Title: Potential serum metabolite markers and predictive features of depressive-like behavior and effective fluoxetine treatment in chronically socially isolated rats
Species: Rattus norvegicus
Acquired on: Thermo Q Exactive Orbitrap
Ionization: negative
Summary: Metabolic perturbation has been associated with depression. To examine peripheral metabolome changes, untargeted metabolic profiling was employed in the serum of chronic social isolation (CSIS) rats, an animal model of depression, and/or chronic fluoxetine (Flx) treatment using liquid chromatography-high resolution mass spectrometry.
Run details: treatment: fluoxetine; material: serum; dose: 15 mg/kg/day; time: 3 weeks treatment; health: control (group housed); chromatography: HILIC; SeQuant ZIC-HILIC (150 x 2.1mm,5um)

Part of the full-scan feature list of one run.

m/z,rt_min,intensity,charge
86.0001,0.14,2.2e5,-
89.0277,0.38,3.6e4,-
89.0289,0.62,1.3e4,-
61.9899,0.62,1.2e4,-
381.2312,0.85,5.0e5,-
110.9772,0.91,4.8e5,-
121.0108,0.91,1.6e5,-
250.1453,0.91,8.1e4,-
141.0169,0.91,6.6e4,-
82.9465,0.91,1.2e4,-
283.1551,0.96,4.7e5,-
162.9834,0.96,3.5e5,-
309.2071,0.96,3.2e5,-
293.2120,0.96,1.6e5,-
169.0879,0.96,1.4e5,-
234.1583,0.96,8.7e4,-
161.0160,0.96,8.1e4,-
161.0175,0.96,7.0e4,-
331.1911,0.96,6.8e4,-
161.0141,0.96,3.3e4,-
157.0668,1.01,5.6e5,-
499.2929,1.01,5.0e5,-
132.8691,1.01,4.9e5,-
158.0832,1.01,3.9e5,-
167.0723,1.01,3.7e5,-
121.0308,1.01,3.5e5,-
86.0001,1.01,3.1e5,-
231.9319,1.01,2.7e5,-
134.8663,1.01,2.6e5,-
257.1760,1.01,2.6e5,-
179.0551,1.01,2.3e5,-
145.0520,1.01,2.2e5,-
255.1604,1.01,2.2e5,-
327.2178,1.01,1.8e5,-
377.1999,1.01,1.8e5,-
237.1134,1.01,1.7e5,-
183.1033,1.01,1.5e5,-
241.1446,1.01,1.4e5,-
211.1345,1.01,1.4e5,-
161.0465,1.01,1.0e5,-
68.9957,1.01,9.7e4,-
269.1757,1.01,9.3e4,-
287.2227,1.01,8.8e4,-
139.1141,1.01,8.7e4,-
197.1190,1.01,8.7e4,-
155.0726,1.01,7.6e4,-
389.1962,1.01,6.6e4,-
183.1399,1.01,5.4e4,-
291.0662,1.07,4.5e5,-
103.0407,1.07,4.4e5,-
66.0097,1.07,4.3e5,-
162.8401,1.07,4.1e5,-
885.5500,1.07,4.1e5,1
87.0094,1.07,4.1e5,-
118.9055,1.07,3.3e5,-
126.9373,1.07,3.3e5,-
116.9085,1.07,3.0e5,-
92.0352,1.07,2.4e5,-
96.0100,1.07,2.3e5,-
128.9343,1.07,2.0e5,-
116.9300,1.07,1.6e5,-
135.9722,1.07,1.5e5,-
857.5186,1.07,1.2e5,-
120.9026,1.07,1.2e5,-
117.0207,1.07,6.0e4,-
160.8979,1.07,5.3e4,-
166.0155,1.13,7.1e4,-
204.1246,1.13,2.0e4,-
156.0063,1.13,1.1e4,-
141.1298,1.18,5.5e5,-
146.9672,1.18,1.2e5,-
281.0989,1.18,9.3e4,-
219.1072,1.18,3.0e4,-
340.1587,1.18,1.9e4,-
157.0669,1.24,5.0e5,-
187.1348,1.24,4.7e5,-
157.0880,1.24,4.3e5,-
181.0880,1.24,3.3e5,-
185.0828,1.24,2.5e5,-
359.2228,1.24,1.5e5,-
141.0934,1.24,8.8e4,-
61.9896,1.24,1.6e4,-
271.2277,1.30,4.3e5,-
159.1037,1.30,2.5e5,-
195.0305,1.30,2.0e5,-
171.0672,1.30,1.9e5,-
215.1295,1.30,1.6e5,-
299.2589,1.30,9.8e4,-
233.0130,1.30,9.3e4,-
140.9876,1.30,2.1e4,-
63.9925,1.30,2.0e4,-
62.9852,1.30,1.0e4,-
109.0421,1.30,9.4e3,-
143.0725,1.35,5.4e5,-
201.1139,1.35,3.6e5,-
351.2176,1.35,3.3e5,-
437.2909,1.35,2.8e5,-
60.2458,1.35,2.7e5,-
145.0882,1.35,2.3e5,-
163.0411,1.35,1.9e5,-
225.1140,1.35,1.6e5,-
199.0984,1.35,1.5e5,-
157.0516,1.35,1.3e5,-
375.2175,1.35,1.3e5,-
121.0109,1.35,1.2e5,-
183.1034,1.35,1.1e5,-
227.1297,1.35,9.0e4,-
125.9302,1.35,8.7e4,-
61.9864,1.35,6.9e4,-
122.0261,1.35,6.8e4,-
141.0169,1.35,6.1e4,-
269.1394,1.35,6.0e4,-
213.1137,1.35,4.0e4,-
391.2128,1.35,4.0e4,-
403.1890,1.35,3.7e4,-
255.1236,1.35,2.5e4,-
240.9692,1.41,4.6e5,-
83.0255,1.41,2.3e5,-
135.0464,1.41,2.3e5,-
367.2129,1.41,2.0e5,-
127.0414,1.41,1.5e5,-
241.0784,1.41,8.7e4,-
197.0824,1.41,8.7e4,-
143.1088,1.41,7.7e4,-
152.0364,1.41,6.2e4,-
243.1238,1.41,4.5e4,-
69.0094,1.41,2.3e4,-
132.8691,1.47,3.3e5,-
143.0360,1.47,1.8e5,-
134.8662,1.47,1.5e5,-
197.8086,1.47,9.7e4,-
136.8642,1.47,8.4e4,-
115.9220,1.47,7.2e4,-
188.0935,1.52,3.6e5,-
121.0308,1.52,3.5e5,-
96.9600,1.52,1.1e5,-
99.9267,1.52,1.0e5,-
215.0931,1.52,1.0e5,-
156.0677,1.57,3.5e5,-
186.0464,1.57,3.3e5,-
92.0346,1.57,2.1e5,-
128.0368,1.57,2.1e5,-
171.0673,1.57,2.0e5,-
79.9550,1.57,1.6e5,-
125.0256,1.57,1.6e5,-
73.0296,1.57,1.5e5,-
162.9834,1.57,1.4e5,-
293.0158,1.63,4.0e5,-
120.9025,1.63,2.3e5,-
162.8949,1.63,1.4e5,-
160.8979,1.63,1.3e5,-
217.1084,1.63,1.3e5,-
203.0932,1.63,9.9e4,-
164.8919,1.63,6.3e4,-
230.1035,1.68,4.2e5,-
85.0299,1.68,1.7e5,-
89.0133,1.68,6.8e4,-
157.0128,1.68,5.5e4,-
245.0489,1.74,3.9e5,-
160.0626,1.74,2.7e5,-
75.0089,1.74,2.2e5,-
267.1085,1.74,2.0e5,-
89.0017,1.74,2.0e5,-
142.0520,1.74,1.8e5,-
147.0133,1.74,9.5e4,-
265.0750,1.79,3.8e5,-
316.1209,1.79,2.8e5,-
337.0388,1.79,2.6e5,-
188.9504,1.79,2.1e5,-
116.0366,1.79,1.7e5,-
231.0683,1.79,1.4e5,-
885.5505,1.79,1.0e5,1
325.0035,1.79,4.3e4,-
325.9964,1.79,3.4e4,-
189.9504,1.79,1.9e4,-
389.0912,1.85,4.6e5,-
250.1120,1.85,2.9e5,-
101.0255,1.85,1.6e5,-
262.0753,1.85,1.5e5,-
100.9346,1.85,1.5e5,-
243.9921,1.85,1.2e5,-
221.0128,1.85,1.1e5,-
295.0515,1.85,9.0e4,-
130.9312,1.85,2.8e4,-
161.0465,1.90,5.1e5,-
319.1396,1.90,1.5e5,-
164.9871,1.90,9.6e4,-
89.0387,1.90,2.9e4,-
219.0514,1.90,2.4e4,-
259.0756,1.95,5.0e5,-
115.0050,1.95,2.6e5,-
288.0916,1.95,1.6e5,-
238.0182,1.95,1.2e5,-
177.0235,1.95,1.2e5,-
375.1845,1.95,9.3e4,-
264.9659,1.95,6.3e4,-
209.0459,1.95,5.3e4,-
275.0231,1.95,5.3e4,-
214.0727,1.95,2.9e4,-
858.5220,1.95,2.0e4,-
